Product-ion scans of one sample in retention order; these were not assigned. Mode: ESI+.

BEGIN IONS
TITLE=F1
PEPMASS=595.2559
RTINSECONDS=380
107.961 35
159.105 34
205.991 29
218.118 26
232.211 25
246.968 32
261.983 26
282.984 100
295.200 73
313.208 29
314.044 26
315.078 27
321.165 25
331.211 27
336.871 26
339.033 28
357.020 45
369.235 59
375.026 57
388.293 37
412.506 36
413.303 32
415.117 34
423.221 34
449.205 29
451.274 30
467.741 28
468.193 33
480.834 29
510.265 26
536.218 27
553.185 28
577.221 34
578.230 30
579.231 30
593.311 28
END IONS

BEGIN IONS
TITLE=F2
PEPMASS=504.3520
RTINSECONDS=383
104.109 27
105.110 6
125.097 8
148.119 8
161.962 9
162.947 6
164.954 6
166.962 6
167.982 6
170.956 6
176.990 7
205.999 6
216.997 7
257.885 7
266.285 6
276.126 6
281.106 7
310.905 6
313.272 6
322.861 6
324.975 6
326.955 7
364.973 6
371.214 6
393.830 9
400.011 6
417.814 7
431.226 7
439.289 6
443.286 10
445.269 100
446.276 43
446.993 6
447.278 13
457.240 8
504.348 9
END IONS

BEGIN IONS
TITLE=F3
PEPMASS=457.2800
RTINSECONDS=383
105.073 3
139.123 3
145.997 6
167.181 2
176.994 15
195.001 4
234.909 2
240.123 3
264.903 3
266.282 2
267.289 2
284.299 4
285.306 2
290.935 2
296.976 2
318.901 2
337.271 2
341.864 2
353.115 3
359.245 3
367.122 2
369.291 2
371.294 2
376.374 2
377.440 2
380.831 3
387.806 2
395.055 3
397.194 2
399.225 9
416.212 2
417.237 100
417.316 2
418.240 3
442.272 2
451.198 2
END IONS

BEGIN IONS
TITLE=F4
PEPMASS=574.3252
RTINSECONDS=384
91.056 3
93.074 6
104.107 5
105.070 8
105.110 3
106.051 4
107.084 5
109.108 5
117.075 3
119.086 7
121.104 5
122.108 8
124.998 5
131.089 5
133.106 5
135.119 7
147.118 4
173.022 6
173.129 6
175.116 3
184.074 100
185.077 12
185.988 3
186.085 4
189.165 4
203.183 7
205.166 4
241.204 3
277.179 3
331.079 4
389.305 93
390.309 38
391.305 8
402.299 4
403.301 3
445.260 3
END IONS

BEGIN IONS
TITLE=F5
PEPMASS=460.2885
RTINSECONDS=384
104.111 12
120.941 12
120.971 11
146.001 19
158.985 8
159.990 9
176.992 69
179.976 9
194.935 11
195.005 11
229.095 8
234.909 8
235.172 9
243.050 8
248.918 7
267.019 10
319.271 9
321.158 12
328.324 10
330.846 9
335.237 8
337.268 22
339.858 10
371.230 8
374.897 12
387.799 9
392.161 8
397.897 13
399.224 27
401.246 10
417.235 100
417.318 9
418.240 18
420.246 9
435.897 13
446.813 9
END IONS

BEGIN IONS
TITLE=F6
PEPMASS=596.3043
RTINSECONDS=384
91.060 8
103.991 9
104.111 8
105.069 8
123.113 7
146.103 7
146.984 35
164.980 8
183.111 7
184.076 13
203.145 7
203.179 7
208.000 100
238.938 7
246.962 7
249.181 8
262.031 8
264.972 26
282.978 17
283.041 8
298.250 7
301.172 8
344.105 7
357.013 15
389.306 53
390.305 14
404.294 7
411.278 10
428.408 12
429.010 8
477.945 8
494.785 9
513.760 9
525.241 8
535.281 23
536.281 17
END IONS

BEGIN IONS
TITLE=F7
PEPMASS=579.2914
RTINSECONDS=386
121.097 8
133.032 8
149.024 7
150.021 6
176.118 7
185.009 8
195.004 9
203.074 7
220.946 7
230.997 19
233.001 7
241.053 8
249.009 15
278.224 6
307.027 6
312.772 6
313.272 7
333.937 9
343.043 6
348.881 6
353.266 100
353.337 7
354.275 17
371.249 6
389.314 7
395.290 8
445.282 6
454.986 8
457.230 6
464.824 6
502.987 7
561.226 6
563.246 6
576.393 15
576.438 7
579.294 10
END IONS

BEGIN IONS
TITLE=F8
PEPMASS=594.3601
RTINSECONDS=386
104.110 84
110.024 29
123.078 30
146.982 37
184.075 100
205.044 40
207.996 50
209.154 31
216.991 35
218.983 33
224.979 32
246.961 36
253.035 32
258.103 32
264.975 56
282.983 52
285.004 34
295.204 41
313.212 41
325.130 29
368.226 35
370.240 31
372.904 29
375.028 31
387.247 29
389.297 48
423.087 33
425.087 35
435.199 30
464.811 30
472.371 34
510.248 32
536.310 32
557.099 35
577.218 42
577.251 31
END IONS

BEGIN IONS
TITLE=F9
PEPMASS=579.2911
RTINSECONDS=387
187.146 18
195.002 14
212.983 15
230.995 24
249.007 20
276.948 15
294.998 15
313.854 18
330.857 15
335.262 19
341.053 15
353.266 100
354.273 30
360.023 14
378.838 15
387.835 15
395.287 15
408.652 19
412.883 16
414.230 13
414.287 12
437.810 19
438.827 12
460.543 17
460.799 14
461.295 18
464.854 14
479.779 13
535.042 13
536.830 13
537.121 16
558.180 14
576.393 31
577.393 28
577.471 13
579.292 17
END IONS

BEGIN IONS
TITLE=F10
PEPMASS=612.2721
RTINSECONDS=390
91.054 12
107.969 12
121.103 11
135.055 16
207.995 13
210.976 9
262.928 12
281.049 10
299.158 12
318.333 11
322.279 19
368.119 9
371.228 13
389.227 10
402.850 10
421.181 9
441.302 11
450.831 9
456.889 13
475.204 9
476.858 11
479.513 11
507.221 100
507.702 11
508.218 35
509.224 22
510.225 11
512.894 10
523.531 10
525.229 71
526.208 17
526.249 19
527.234 11
529.230 10
574.829 15
596.297 12
END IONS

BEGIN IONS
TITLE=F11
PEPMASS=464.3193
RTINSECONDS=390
107.090 10
119.088 9
121.105 10
123.115 10
142.023 12
152.948 11
155.008 12
197.100 16
225.002 10
253.079 11
288.995 12
292.300 100
292.769 9
293.300 21
305.070 14
310.313 19
311.313 9
316.312 12
317.159 10
331.385 15
359.151 13
372.265 13
388.826 16
389.818 11
390.259 11
398.870 10
404.770 10
416.830 12
422.223 9
423.795 10
428.969 10
445.286 16
446.294 9
449.792 11
461.405 10
461.820 9
END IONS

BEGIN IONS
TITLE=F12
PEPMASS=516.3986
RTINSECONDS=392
104.108 100
105.113 34
123.044 21
132.106 61
163.073 20
184.076 23
209.182 27
235.137 19
244.037 15
263.127 16
308.824 16
312.905 17
330.798 19
336.224 24
340.911 30
353.313 16
354.275 17
358.811 19
365.145 12
369.253 14
374.880 14
375.189 24
390.881 20
408.803 14
409.801 13
436.860 16
445.286 16
446.778 16
449.774 16
453.191 12
454.306 16
490.380 20
511.618 12
514.752 14
END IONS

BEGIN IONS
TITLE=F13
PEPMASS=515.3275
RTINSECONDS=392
97.105 27
104.107 89
132.099 100
178.109 25
185.046 36
203.052 58
216.937 23
220.049 24
227.084 24
245.234 25
246.092 27
247.249 33
259.075 30
260.082 40
266.142 34
275.148 25
293.047 29
329.134 25
354.861 31
366.047 31
370.182 26
371.247 27
384.832 26
384.859 43
385.199 25
387.163 26
400.870 35
402.849 27
411.398 25
417.820 23
421.453 30
444.840 26
450.812 32
472.797 28
498.388 26
510.510 36
END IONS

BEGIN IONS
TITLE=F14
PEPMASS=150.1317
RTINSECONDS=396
91.056 2
92.054 2
93.070 2
95.074 2
103.055 2
104.050 2
106.064 3
107.071 3
108.083 3
115.057 3
116.934 3
117.061 2
118.050 2
118.069 2
119.074 2
120.082 21
121.086 3
121.998 2
122.062 1
122.098 3
124.078 2
132.079 2
133.099 3
134.098 62
134.942 3
135.105 100
136.056 2
136.075 2
136.108 14
137.016 1
137.103 3
137.125 2
137.168 2
148.114 1
150.129 22
END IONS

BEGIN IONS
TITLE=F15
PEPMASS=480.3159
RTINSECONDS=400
97.103 14
104.106 20
123.047 17
123.117 19
125.091 23
135.002 17
138.053 17
149.062 17
153.971 17
163.076 14
221.120 16
223.089 18
240.098 17
265.266 21
266.145 26
279.154 14
283.265 15
285.272 17
286.082 16
307.863 15
308.293 44
309.311 15
334.078 17
339.293 100
339.357 17
341.305 24
353.403 16
354.092 17
388.834 14
393.877 19
394.924 21
405.811 16
419.353 14
421.213 17
444.304 14
447.145 21
END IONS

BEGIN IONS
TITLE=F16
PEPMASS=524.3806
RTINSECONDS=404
124.999 13
135.002 15
177.934 5
184.073 100
185.075 16
186.077 24
193.050 16
258.105 14
259.245 19
313.895 16
324.906 20
329.142 18
339.289 17
341.290 5
341.320 13
345.157 9
347.917 11
372.165 19
384.837 19
391.172 10
392.334 10
394.876 18
407.842 18
408.847 10
413.260 11
434.795 12
459.124 16
460.802 13
474.795 14
491.333 16
506.804 11
END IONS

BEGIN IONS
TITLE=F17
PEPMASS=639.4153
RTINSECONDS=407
184.080 17
195.116 14
198.141 18
251.174 14
257.141 14
301.133 13
336.261 18
344.870 15
353.265 14
355.716 11
366.863 13
370.367 11
370.892 11
371.195 20
373.207 16
396.405 20
406.854 18
437.822 18
443.533 19
454.837 16
458.899 14
459.313 15
462.864 16
498.093 13
502.125 13
505.958 16
507.280 11
512.502 19
526.039 12
553.201 12
559.774 16
562.801 12
571.017 13
575.301 14
637.354 15
639.409 100
END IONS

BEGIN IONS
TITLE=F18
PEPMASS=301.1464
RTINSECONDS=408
101.021 17
104.107 41
104.123 17
105.112 12
107.084 17
112.992 28
118.919 16
128.985 15
131.009 24
132.013 13
134.028 17
135.118 15
135.924 14
136.933 100
141.957 13
143.036 14
162.948 26
173.055 13
176.978 13
180.954 25
184.072 43
185.085 25
188.939 13
192.966 14
202.969 15
208.064 14
210.973 31
214.929 17
221.008 14
230.934 13
233.886 13
240.102 16
257.146 19
258.155 17
275.151 14
276.157 21
END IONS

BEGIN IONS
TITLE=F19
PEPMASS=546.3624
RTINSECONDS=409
104.109 24
104.139 4
105.113 11
110.024 4
133.101 4
137.138 4
146.984 27
148.990 4
184.076 7
195.008 3
207.996 7
216.988 5
221.085 4
269.918 4
280.896 4
283.249 4
318.124 4
334.017 5
341.301 21
342.258 4
342.307 5
344.940 4
354.306 4
354.842 3
365.409 5
369.197 3
381.290 7
383.325 4
406.859 4
443.251 14
459.279 4
461.264 16
469.301 5
483.185 4
487.280 100
488.282 26
END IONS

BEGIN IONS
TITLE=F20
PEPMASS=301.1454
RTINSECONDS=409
104.109 23
105.108 13
109.102 14
112.993 43
125.004 21
136.932 100
154.943 11
160.984 16
162.948 15
162.965 17
166.944 11
174.990 14
180.962 31
186.227 15
192.958 12
194.905 18
200.908 11
205.908 14
210.969 18
212.922 12
216.979 11
221.953 17
228.049 14
228.980 21
229.126 15
236.936 20
236.991 14
246.059 12
254.938 13
255.997 12
257.155 13
258.158 12
260.925 12
262.925 12
280.936 12
286.157 12
END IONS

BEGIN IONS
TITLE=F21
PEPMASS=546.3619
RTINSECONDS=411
104.108 55
105.113 15
124.078 15
146.981 45
162.944 15
195.057 16
204.044 16
208.003 23
209.041 17
222.115 17
259.954 14
275.165 17
301.140 16
311.161 15
341.305 36
342.305 14
355.929 19
392.918 17
422.832 15
443.257 19
449.762 14
452.835 14
460.934 20
461.266 33
462.274 27
463.099 16
469.097 18
482.795 16
487.280 100
488.281 37
492.989 17
499.239 15
506.298 16
525.390 16
529.288 16
546.359 27
END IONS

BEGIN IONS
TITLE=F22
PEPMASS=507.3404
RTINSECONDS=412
176.993 59
193.086 67
207.097 68
220.933 52
230.930 71
236.911 67
243.132 52
248.888 65
275.263 68
276.897 46
282.913 98
292.874 76
294.907 65
297.102 62
302.903 75
306.865 65
313.158 86
318.879 70
351.184 89
359.173 70
370.879 65
371.159 67
380.845 44
381.175 51
382.864 49
383.152 54
386.842 87
395.822 51
396.836 49
400.862 89
401.843 46
404.925 100
422.299 81
446.862 49
505.223 68
505.340 56
END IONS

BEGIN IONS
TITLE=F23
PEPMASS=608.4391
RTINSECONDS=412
104.110 16
125.001 14
184.000 11
184.074 100
185.082 11
270.318 34
272.957 11
303.243 12
327.137 12
342.909 12
363.203 17
364.229 15
373.390 5
386.095 10
421.094 9
444.777 10
444.937 9
455.876 8
473.157 10
477.309 7
491.275 12
493.801 10
494.819 9
502.806 16
506.302 7
525.084 11
525.216 11
534.856 12
546.243 9
565.068 8
576.856 9
591.416 6
595.605 6
605.216 8
605.425 11
606.441 12
END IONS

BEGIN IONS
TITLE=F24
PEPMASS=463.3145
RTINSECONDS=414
107.969 56
161.133 71
171.068 81
199.100 51
205.956 90
215.051 80
243.931 46
248.920 46
262.840 56
273.141 58
274.920 78
279.047 57
289.150 77
294.314 100
295.325 47
303.070 57
310.309 57
312.310 51
321.172 67
334.853 57
340.867 54
357.136 53
362.807 51
365.161 86
370.857 56
370.888 66
383.156 57
386.819 73
388.214 48
402.886 80
404.865 56
405.258 61
418.872 59
419.218 53
438.197 47
460.277 57
END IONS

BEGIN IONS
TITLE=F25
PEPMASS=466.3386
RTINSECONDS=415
98.985 2
112.109 2
123.113 3
124.016 3
128.145 3
155.011 12
156.016 2
161.130 2
194.927 2
198.054 2
201.057 2
228.058 2
258.903 2
261.214 3
293.959 3
294.144 2
294.317 100
294.885 3
295.320 28
296.321 8
312.325 31
313.329 9
314.333 2
316.865 2
366.902 3
366.947 2
373.323 3
375.282 2
392.213 3
392.294 9
398.835 3
441.169 2
448.332 7
448.422 3
463.301 4
466.333 6
END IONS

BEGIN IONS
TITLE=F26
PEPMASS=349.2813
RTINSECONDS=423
93.071 10
97.064 5
109.066 10
110.069 4
110.107 4
111.082 4
123.081 48
123.117 4
124.076 4
128.016 4
135.081 11
137.098 7
145.104 4
149.092 8
155.087 6
179.144 100
180.147 12
187.139 4
193.157 9
213.152 5
219.176 4
237.889 4
246.880 4
260.920 4
263.195 4
267.903 4
268.891 4
278.907 4
283.181 4
283.204 4
286.917 4
293.209 35
294.199 5
299.904 4
331.251 6
349.277 11
END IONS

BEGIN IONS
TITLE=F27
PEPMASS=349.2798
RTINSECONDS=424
95.087 25
96.096 12
105.067 10
109.066 17
109.103 14
111.081 20
119.088 18
121.104 12
123.081 100
124.084 21
125.130 9
133.103 13
134.101 11
135.117 12
145.096 10
145.116 10
155.084 10
157.098 9
159.115 13
161.132 12
175.144 11
179.143 45
180.155 11
194.085 11
204.886 11
218.944 11
230.905 11
233.191 9
246.892 9
247.155 10
263.107 12
290.054 11
293.213 74
293.255 10
295.226 10
328.387 11
END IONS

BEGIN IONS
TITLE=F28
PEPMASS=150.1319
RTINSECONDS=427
50.928 2
91.058 2
92.902 2
93.059 2
94.068 2
96.080 2
106.067 5
107.012 2
107.077 7
110.060 3
117.077 2
118.067 4
119.081 2
120.043 1
120.082 28
121.086 2
122.062 1
122.099 2
123.067 2
123.109 2
123.984 2
132.085 2
133.078 3
133.926 1
134.098 61
134.173 2
135.030 2
135.105 100
135.154 2
136.060 2
136.108 14
136.138 3
137.117 2
137.866 2
138.099 2
148.114 3
END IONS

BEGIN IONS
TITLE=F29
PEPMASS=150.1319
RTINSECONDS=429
51.082 2
91.053 1
92.052 2
93.069 1
94.072 1
105.055 2
106.065 5
107.077 3
107.105 2
108.080 2
116.067 2
117.056 2
117.061 2
118.064 3
119.073 3
120.082 19
121.087 2
122.100 5
131.953 2
132.083 3
133.079 2
134.098 44
135.067 2
135.105 100
136.108 21
136.172 1
136.951 1
136.975 1
137.118 2
137.173 1
139.067 1
140.968 2
145.025 1
147.113 1
148.110 3
150.129 15
END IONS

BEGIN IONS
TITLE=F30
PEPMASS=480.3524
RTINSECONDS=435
123.045 19
142.033 17
154.956 15
247.093 16
250.928 12
264.133 15
266.909 13
296.198 22
308.333 100
309.330 10
310.337 15
311.355 9
320.916 12
327.344 18
329.359 12
334.909 12
338.282 11
341.246 14
342.884 18
348.850 9
362.175 10
362.986 23
366.334 17
369.934 12
371.264 16
380.854 10
386.839 13
398.957 14
400.860 11
400.891 18
404.874 20
406.318 15
412.866 13
414.842 17
433.263 15
451.291 12
END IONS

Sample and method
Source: Porites compressa
Mass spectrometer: maXis
Health: bleached
Method: maXis
Material: coral
Data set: Coral Workshop Data Hawaii Institute of Marine Biology
